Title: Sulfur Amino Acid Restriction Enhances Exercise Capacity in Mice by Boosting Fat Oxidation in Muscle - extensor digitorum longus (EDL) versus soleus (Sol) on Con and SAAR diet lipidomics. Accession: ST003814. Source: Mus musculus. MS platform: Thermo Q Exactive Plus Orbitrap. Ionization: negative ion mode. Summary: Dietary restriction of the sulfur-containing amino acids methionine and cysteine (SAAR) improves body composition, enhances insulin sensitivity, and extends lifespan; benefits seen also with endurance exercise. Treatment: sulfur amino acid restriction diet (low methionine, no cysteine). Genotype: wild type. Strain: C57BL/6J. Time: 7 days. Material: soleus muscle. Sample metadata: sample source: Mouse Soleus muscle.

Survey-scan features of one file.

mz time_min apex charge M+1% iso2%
502.375 8.26 2.5e5 - - -
670.394 8.26 2.0e5 - - -
528.273 8.26 1.9e5 - - -
339.158 8.28 1.1e6 1 15 -
355.286 8.28 7.3e5 1 24 -
604.365 8.28 4.2e5 1 41 -
209.155 8.28 2.4e5 - - -
413.195 8.28 2.2e5 - - -
479.317 8.28 2.0e5 - - -
656.379 8.28 1.9e5 - - -
479.375 8.28 1.8e5 - - -
711.375 8.28 1.4e5 - - -
731.402 8.28 1.3e5 - - -
591.294 8.31 2.8e5 - - -
583.422 8.31 1.8e5 - - -
488.302 8.31 1.5e5 - - -
399.349 8.31 1.4e5 - - -
565.411 8.31 1.3e5 - - -
211.170 8.33 1.1e6 1 13 -
355.204 8.33 4.4e5 - - -
375.218 8.33 4.1e5 - - -
526.294 8.33 3.2e5 1 47 -
523.400 8.33 2.5e5 - - -
979.697 8.33 2.4e5 - - -
553.411 8.33 2.2e5 - - -
624.353 8.33 1.8e5 - - -
440.347 8.33 1.6e5 - - -
346.145 8.33 1.5e5 - - -
395.317 8.35 1.1e6 1 24 -
407.317 8.35 8.1e5 1 25 -
331.228 8.35 4.8e5 1 26 -
540.331 8.35 4.3e5 1 39 -
752.488 8.35 3.7e5 1 54 -
457.366 8.35 3.2e5 1 29 -
359.223 8.35 2.0e5 - - -
339.054 8.35 1.7e5 - - -
826.524 8.35 1.6e5 - - -
764.545 8.35 1.4e5 - - -
530.302 8.38 9.3e5 1 28 33
511.401 8.38 3.9e5 1 38 -
557.321 8.38 3.4e5 - - -
554.765 8.38 3.3e5 - - -
569.223 8.38 3.1e5 1 38 -
718.353 8.38 2.7e5 - - -
794.592 8.38 2.5e5 1 42 -
810.587 8.38 2.1e5 - - -
792.577 8.38 2.1e5 1 65 -
569.442 8.38 1.6e5 - - -
351.173 8.38 1.6e5 - - -
403.249 8.38 1.3e5 - - -
299.223 8.40 1.0e6 1 23 -
257.212 8.40 6.1e5 1 20 -
223.028 8.40 5.6e5 - - -
423.348 8.40 5.3e5 - - -
251.129 8.40 5.2e5 - - -
296.231 8.40 4.8e5 - - -
553.927 8.40 3.1e5 - - -
541.411 8.40 2.9e5 1 30 -
269.249 8.40 2.5e5 - - -
343.168 8.40 2.0e5 - - -
256.200 8.40 1.6e5 - - -
612.307 8.40 1.5e5 - - -
445.296 8.40 1.5e5 - - -
239.060 8.40 1.3e5 - - -
413.328 8.42 5.2e5 1 30 -
664.383 8.42 3.4e5 1 31 -
357.208 8.42 3.2e5 - - -
331.265 8.42 2.0e5 - - -
365.306 8.42 1.8e5 - - -
419.280 8.42 1.5e5 - - -
390.269 8.42 1.3e5 - - -
411.348 8.45 7.7e5 1 22 -
427.343 8.45 7.3e5 1 26 -
453.359 8.45 6.7e5 1 27 -
690.399 8.45 2.3e5 - - -
536.300 8.45 2.3e5 - - -
411.179 8.45 2.2e5 - - -
200.174 8.45 1.9e5 - - -
413.364 8.45 1.5e5 - - -
620.357 8.45 1.5e5 - - -
680.378 8.45 1.5e5 - - -
534.380 8.45 1.3e5 - - -
341.306 8.47 1.1e6 1 23 -
341.213 8.47 4.9e5 1 23 -
235.170 8.47 2.1e5 - - -
307.264 8.49 9.1e5 1 20 -
510.379 8.49 4.4e5 1 34 -
441.359 8.49 3.9e5 1 31 -
345.244 8.49 3.7e5 - - -
682.395 8.49 1.5e5 - - -
704.415 8.49 1.3e5 - - -
534.282 8.49 1.3e5 - - -
421.294 8.52 5.4e5 1 27 -
421.333 8.52 3.0e5 1 29 -
793.438 8.52 2.2e5 1 57 -
297.410 8.52 1.9e5 - - -
357.301 8.52 1.5e5 - - -
407.208 8.52 1.3e5 - - -
375.267 8.54 2.9e5 - - -
723.389 8.54 2.9e5 1 46 42
